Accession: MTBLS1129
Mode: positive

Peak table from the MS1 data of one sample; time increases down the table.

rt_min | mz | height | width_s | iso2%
7.54 | 403.283 | 3.7e3 | 3 | -
7.54 | 255.232 | 5.7e3 | 3 | -
7.54 | 378.296 | 4.8e3 | 8 | -
7.54 | 768.551 | 4.4e3 | 4 | -
7.55 | 334.204 | 1.1e4 | 3 | -
7.55 | 318.227 | 8.9e3 | 3 | -
7.55 | 293.177 | 8.1e3 | 3 | -
7.55 | 238.222 | 7.8e3 | 3 | -
7.55 | 336.237 | 3.0e3 | 3 | -
7.55 | 219.210 | 1.5e4 | 3 | -
7.56 | 755.495 | 3.5e3 | 2 | -
7.56 | 368.199 | 2.1e4 | 2 | -
7.56 | 455.181 | 1.9e4 | 2 | -
7.56 | 721.190 | 1.7e4 | 2 | -
7.56 | 714.743 | 1.3e4 | 2 | -
7.56 | 796.548 | 1.1e4 | 2 | -
7.56 | 377.185 | 1.0e4 | 2 | -
7.56 | 159.076 | 9.5e3 | 2 | -
7.56 | 473.416 | 7.2e3 | 2 | -
7.56 | 753.362 | 7.0e3 | 2 | -
7.56 | 742.780 | 6.3e3 | 1 | -
7.56 | 804.402 | 6.3e3 | 3 | -
7.56 | 325.138 | 6.3e3 | 3 | -
7.56 | 378.183 | 5.5e3 | 2 | -
7.56 | 703.450 | 4.8e3 | 3 | -
7.56 | 529.255 | 4.6e3 | 3 | -
7.56 | 360.210 | 4.3e3 | 2 | -
7.57 | 229.139 | 3.7e3 | 1 | -
7.57 | 585.320 | 3.1e3 | 3 | -
7.58 | 259.170 | 1.6e4 | 3 | -
7.58 | 411.181 | 1.2e4 | 5 | -
7.58 | 605.550 | 6.0e3 | 62 | -
7.58 | 386.254 | 2.9e3 | 4 | -
7.59 | 669.418 | 2.0e4 | 4 | 10
7.59 | 118.064 | 1.6e4 | 21 | -
7.59 | 717.680 | 1.1e4 | 1 | -
7.59 | 627.535 | 9.0e3 | 49 | 19
7.59 | 603.534 | 7.3e3 | 29 | -
7.59 | 813.684 | 7.3e3 | 42 | -
7.59 | 365.162 | 7.1e3 | 4 | -
7.59 | 245.227 | 5.0e3 | 3 | -
7.59 | 128.061 | 4.3e3 | 3 | -
7.59 | 131.084 | 3.8e3 | 3 | -
7.59 | 223.167 | 3.7e3 | 3 | -
7.59 | 115.053 | 3.7e3 | 3 | -
7.59 | 429.156 | 3.7e3 | 6 | -
7.59 | 792.582 | 3.6e3 | 2 | -
7.59 | 482.454 | 3.4e3 | 3 | -
7.59 | 135.116 | 3.4e3 | 3 | -
7.59 | 191.180 | 3.2e3 | 3 | -
7.59 | 209.152 | 3.0e3 | 3 | -
7.59 | 727.567 | 1.9e4 | 3 | -
7.59 | 235.169 | 1.7e4 | 3 | -
7.59 | 687.389 | 1.6e4 | 3 | 43
7.59 | 768.569 | 1.3e4 | 3 | -
7.59 | 848.539 | 8.3e3 | 3 | -
7.59 | 805.555 | 8.2e3 | 3 | -
7.59 | 744.578 | 8.1e3 | 33 | -
7.59 | 207.136 | 7.9e3 | 3 | -
7.59 | 850.551 | 7.7e3 | 3 | -
7.59 | 794.583 | 7.2e3 | 5 | -
7.59 | 802.535 | 5.9e3 | 2 | -
7.59 | 790.556 | 5.7e3 | 3 | -
7.59 | 358.164 | 5.4e3 | 3 | -
7.59 | 675.435 | 5.4e3 | 3 | -
7.59 | 764.525 | 5.4e3 | 18 | -
7.59 | 417.199 | 4.8e3 | 3 | -
7.59 | 359.165 | 4.6e3 | 2 | -
7.59 | 755.376 | 4.3e3 | 2 | 91
7.59 | 755.537 | 4.1e3 | 2 | -
7.59 | 594.486 | 4.1e3 | 10 | -
7.59 | 203.179 | 4.1e3 | 3 | -
7.59 | 793.550 | 3.9e3 | 3 | -
7.59 | 437.190 | 3.7e3 | 4 | -
7.59 | 249.185 | 3.7e3 | 3 | -
7.59 | 836.614 | 3.5e3 | 6 | -
7.59 | 792.568 | 3.5e3 | 3 | -
7.59 | 625.518 | 3.3e3 | 48 | -
7.59 | 739.403 | 3.2e3 | 4 | -
7.59 | 177.162 | 3.1e3 | 3 | -
7.59 | 400.168 | 2.9e3 | 3 | -
7.60 | 751.567 | 3.0e3 | 3 | -
7.60 | 484.436 | 2.0e4 | 3 | -
7.60 | 772.591 | 4.6e3 | 26 | -
7.60 | 428.172 | 3.2e3 | 5 | -
7.60 | 745.599 | 3.0e3 | 37 | -
7.61 | 480.344 | 5.8e3 | 4 | -
7.62 | 229.139 | 4.2e3 | 2 | -
7.62 | 425.287 | 1.0e4 | 2 | -
7.62 | 415.233 | 4.3e3 | 3 | -
7.62 | 354.286 | 4.3e3 | 3 | -
7.64 | 166.106 | 3.2e3 | 32 | -
7.65 | 410.472 | 5.0e3 | 3 | -
7.65 | 407.315 | 3.6e3 | 2 | -
7.65 | 633.518 | 3.5e3 | 5 | -
7.66 | 506.494 | 6.0e3 | 16 | -
7.66 | 536.468 | 5.6e3 | 4 | -
7.66 | 229.142 | 4.4e3 | 5 | -
7.66 | 437.196 | 8.3e3 | 7 | -
7.66 | 354.335 | 7.4e3 | 2 | -
